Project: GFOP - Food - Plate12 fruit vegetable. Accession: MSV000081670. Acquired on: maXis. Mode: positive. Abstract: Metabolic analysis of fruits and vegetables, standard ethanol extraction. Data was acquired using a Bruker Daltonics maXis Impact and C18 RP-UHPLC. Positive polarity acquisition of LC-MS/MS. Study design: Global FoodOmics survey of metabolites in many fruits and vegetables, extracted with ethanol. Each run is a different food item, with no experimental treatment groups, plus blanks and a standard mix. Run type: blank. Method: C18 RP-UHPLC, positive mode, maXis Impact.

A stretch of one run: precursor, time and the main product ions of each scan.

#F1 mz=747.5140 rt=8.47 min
575.5016|999 745.4742|495 576.5024|448 148.9966|230 313.2741|164 577.5060|114 623.5029|110 601.5131|87 123.1177|75 573.4900|71

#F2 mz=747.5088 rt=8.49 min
575.5055|999 745.4759|483 576.5076|402 148.9983|160 601.5215|109 184.0723|103 313.2745|88 95.0867|87 81.0704|76 239.2336|74

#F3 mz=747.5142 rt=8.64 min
575.5043|999 745.4736|609 576.5059|418 148.9964|258 601.5146|181 574.4896|90 744.4712|84 263.2362|81 623.5015|80 577.5302|72

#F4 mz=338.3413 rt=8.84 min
338.3415|999 195.0874|758 124.0867|151 118.0856|95 196.0908|81 194.1159|71 310.3117|57 166.0971|44 125.0844|40 200.9713|40

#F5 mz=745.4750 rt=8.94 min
745.4744|999 575.4996|604 148.9970|489 184.0721|388 623.5031|210 576.5071|192 743.4626|169 601.5189|162 599.5060|129 467.2479|107

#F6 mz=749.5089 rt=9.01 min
575.5004|999 148.9976|739 749.5115|475 623.5007|415 746.4805|408 184.0727|375 576.5079|321 747.4891|279 601.5194|182 313.2745|168

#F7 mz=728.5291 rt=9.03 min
601.5175|999 599.5004|392 602.5217|386 184.0727|338 600.5058|159 183.0383|109 725.5020|107 603.5209|98 337.2715|85 339.2858|73

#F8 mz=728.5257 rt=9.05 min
601.5181|999 602.5208|376 599.5010|326 184.0729|285 600.5040|183 339.2897|125 725.5049|105 183.0410|86 148.9967|84 337.2739|76

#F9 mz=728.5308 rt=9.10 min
601.5189|999 602.5220|382 599.5011|326 184.0717|189 600.5049|181 725.5013|119 148.9961|107 183.0417|104 263.2371|90 603.5219|89

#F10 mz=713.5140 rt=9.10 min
575.5046|999 587.5029|377 576.5084|281 573.4872|176 588.5079|147 574.4922|79 239.2372|71 306.2823|69 183.0412|67 575.4255|63

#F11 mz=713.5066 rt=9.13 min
575.5028|999 576.5081|242 587.5023|150 588.5047|79 573.4880|63 577.5068|60 239.2330|53 263.2364|47 306.2814|44 337.2701|39

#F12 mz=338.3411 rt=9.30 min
338.3409|999 195.0870|624 124.0870|182 118.0871|63 196.0904|58 194.1172|57 200.9718|56 310.3110|55 125.0835|46
